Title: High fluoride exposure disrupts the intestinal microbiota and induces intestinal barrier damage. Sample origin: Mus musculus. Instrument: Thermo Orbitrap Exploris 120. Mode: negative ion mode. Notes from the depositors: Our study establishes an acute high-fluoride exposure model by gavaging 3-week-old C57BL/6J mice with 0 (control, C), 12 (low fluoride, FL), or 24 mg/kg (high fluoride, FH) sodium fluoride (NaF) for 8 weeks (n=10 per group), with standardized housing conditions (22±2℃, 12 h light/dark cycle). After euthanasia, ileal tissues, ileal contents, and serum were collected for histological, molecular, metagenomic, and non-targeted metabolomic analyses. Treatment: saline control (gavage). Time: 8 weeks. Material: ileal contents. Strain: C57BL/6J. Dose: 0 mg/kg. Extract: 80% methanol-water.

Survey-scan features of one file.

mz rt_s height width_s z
112.985 149 5.0e5 11 -
88.988 149 1.2e6 5 -
287.033 150 6.2e5 6 1
146.938 151 1.4e6 3 -
88.988 153 1.0e6 1 -
146.938 154 1.3e6 1 -
244.130 155 1.1e6 6 1
228.143 157 8.3e5 7 -
88.988 158 1.3e6 5 -
245.114 159 7.2e5 5 1
206.045 159 8.6e5 8 -
112.985 159 5.3e5 5 -
96.960 161 1.1e6 9 -
207.836 161 7.2e5 41 -
205.839 162 7.5e5 40 -
75.009 163 1.4e6 25 -
88.988 163 1.3e6 4 -
259.130 163 7.0e5 5 1
194.046 165 1.3e6 7 -
195.811 167 1.9e6 22 -
235.926 167 1.5e6 72 -
197.808 168 2.3e6 23 -
199.805 168 1.1e6 23 1
87.009 168 1.6e6 84 -
187.061 168 1.2e6 5 1
75.009 169 1.4e6 3 -
244.130 171 2.4e6 4 1
112.985 172 5.7e5 14 -
229.155 172 7.6e5 4 1
89.024 173 3.1e6 2 -
96.960 173 7.7e5 3 -
537.199 173 2.7e6 3 2
296.161 174 4.8e5 3 1
162.839 175 1.6e6 73 -
96.960 177 7.2e5 6 -
279.084 178 2.0e6 2 1
117.055 178 1.1e6 4 1
310.086 179 1.4e6 3 1
75.009 179 1.4e6 13 -
89.024 179 3.2e6 12 -
615.262 179 1.3e6 2 1
330.166 180 1.3e6 2 1
96.960 180 6.8e5 28 -
525.187 180 4.9e5 4 2
176.038 180 2.1e6 3 -
251.103 180 7.3e5 2 1
272.161 181 2.3e6 2 1
231.087 181 4.9e5 3 1
216.087 181 2.0e6 3 1
481.193 183 6.3e5 2 1
229.155 184 2.0e6 2 1
417.162 184 8.3e5 2 1
187.061 184 1.3e6 2 1
349.012 184 1.3e6 4 -
308.080 184 7.4e5 6 1
637.246 184 7.0e5 2 1
447.154 184 6.9e5 2 1
188.092 184 6.3e5 3 -
292.130 184 5.4e5 2 1
281.081 184 5.4e5 3 1
91.004 185 4.4e6 34 -
261.007 185 1.9e6 5 1
278.070 185 9.2e5 3 1
517.226 185 7.3e5 2 1
519.266 185 6.1e5 2 1
316.151 185 5.8e5 2 -
497.067 185 5.3e5 4 -
202.108 185 2.1e6 2 1
387.177 185 7.0e5 2 1
710.178 185 6.8e5 3 -
331.060 185 6.2e5 2 -
527.246 185 5.8e5 2 1
545.260 185 1.4e6 2 1
507.096 185 1.4e6 3 1
341.172 185 5.8e5 2 1
611.261 185 4.1e6 2 1
429.153 185 2.3e6 3 1
239.059 185 1.6e6 3 1
249.087 185 1.4e6 3 1
227.103 185 1.1e6 2 1
204.080 185 1.0e6 2 -
272.161 185 9.0e5 2 -
868.261 185 8.1e5 3 -
749.351 185 6.4e5 2 1
238.075 185 6.3e5 4 1
815.351 185 5.3e5 1 2
665.180 186 4.0e6 3 1
246.991 186 1.2e6 5 1
869.267 186 7.5e5 3 1
117.019 186 6.6e5 80 -
427.106 186 5.9e5 3 1
293.150 186 7.2e5 2 1
335.134 186 7.0e5 3 1
271.069 186 1.2e6 4 -
233.103 186 1.1e6 4 1
573.251 186 8.9e5 2 1
732.286 186 8.7e5 2 1
175.097 186 1.6e6 3 1
403.183 186 5.9e5 2 1
360.176 186 5.0e5 2 -
293.077 187 2.2e6 3 1
313.052 187 8.9e5 2 1
456.209 187 6.4e5 2 1
345.177 187 5.9e5 2 -
402.122 187 1.3e6 2 1
324.022 187 2.0e6 2 1
235.108 187 1.0e6 2 1
288.156 187 9.9e5 2 1
502.046 187 5.0e5 2 -
276.054 188 2.0e6 3 1
265.119 188 1.2e6 2 1
129.019 188 7.5e5 42 -
251.059 188 5.4e5 4 -
261.127 188 5.2e5 2 -
188.986 188 1.1e6 6 -
345.075 188 1.4e6 2 1
343.962 188 7.4e5 2 1
263.059 188 5.7e5 5 -
291.098 189 8.4e5 2 1
278.114 189 7.3e5 2 1
279.098 189 6.9e5 2 1
87.009 189 1.6e6 3 1
361.143 189 1.0e6 2 1
491.133 190 2.9e6 2 1
295.106 190 6.6e5 3 1
274.038 190 6.4e5 4 1
280.086 190 5.3e5 3 1
241.119 190 1.9e6 2 1
128.035 190 1.6e6 2 1
187.061 190 1.2e6 2 1
322.125 190 1.2e6 2 1
359.054 190 1.1e6 2 1
281.111 190 1.0e6 3 1
573.185 190 7.6e5 2 1
541.248 190 7.2e5 2 1
359.127 190 5.9e5 2 1
357.096 190 5.4e5 2 -
281.081 190 4.9e5 2 -
293.114 190 7.4e5 2 1
383.091 191 6.6e5 3 1
89.024 191 3.2e6 6 -
75.009 191 1.4e6 9 -
337.150 191 6.4e5 2 -
492.074 191 5.7e5 3 1
329.030 191 5.3e5 3 -
239.036 191 5.9e5 9 -
261.007 191 1.9e6 4 -
417.198 191 9.5e5 2 1
341.182 191 6.2e5 2 1
360.111 191 6.1e5 2 1
284.161 192 2.1e6 2 1
222.077 192 7.5e5 2 1
275.023 192 1.8e6 4 1
190.928 192 9.4e5 23 -
235.926 192 8.9e5 31 -
229.155 192 1.3e6 2 1
158.082 192 1.1e6 2 1
335.134 192 1.1e6 3 1
160.842 192 7.2e5 6 -
162.839 192 6.7e5 6 -
260.114 192 4.8e5 2 1
234.080 193 5.7e5 2 1
315.926 193 4.9e5 3 -
75.009 193 1.4e6 2 -
413.203 193 1.1e6 3 1
142.051 193 9.2e5 3 1
189.077 193 8.2e5 2 1
248.059 193 7.4e5 3 1
350.135 193 6.9e5 2 1
463.149 193 5.7e5 2 1
265.075 193 5.1e5 3 1
427.081 194 9.5e5 3 1
148.043 194 8.6e5 2 -
350.895 194 7.2e5 3 1
253.050 194 6.5e5 3 1
233.103 194 6.9e5 6 1
702.331 194 1.7e6 3 1
389.146 194 1.1e6 2 1
313.053 194 8.3e5 2 -
284.026 194 7.5e5 7 1
342.166 195 2.5e6 2 1
188.035 195 1.5e6 3 1
317.125 195 6.2e5 2 1
227.997 195 7.2e5 4 1
337.150 195 4.8e5 2 1
261.124 196 2.7e6 2 1
75.009 196 1.3e6 3 -
158.082 196 1.2e6 2 1
369.177 196 4.4e6 2 1
341.182 197 1.7e6 2 1
87.009 197 1.5e6 3 -
428.214 197 1.0e6 2 1
388.172 197 3.7e6 2 1
89.024 197 3.1e6 8 -
263.140 197 5.4e5 2 1
587.235 197 3.5e6 1 1
260.150 197 3.0e6 2 1
600.263 197 2.3e6 2 1
323.145 197 6.4e5 2 -
275.103 197 5.9e5 2 1
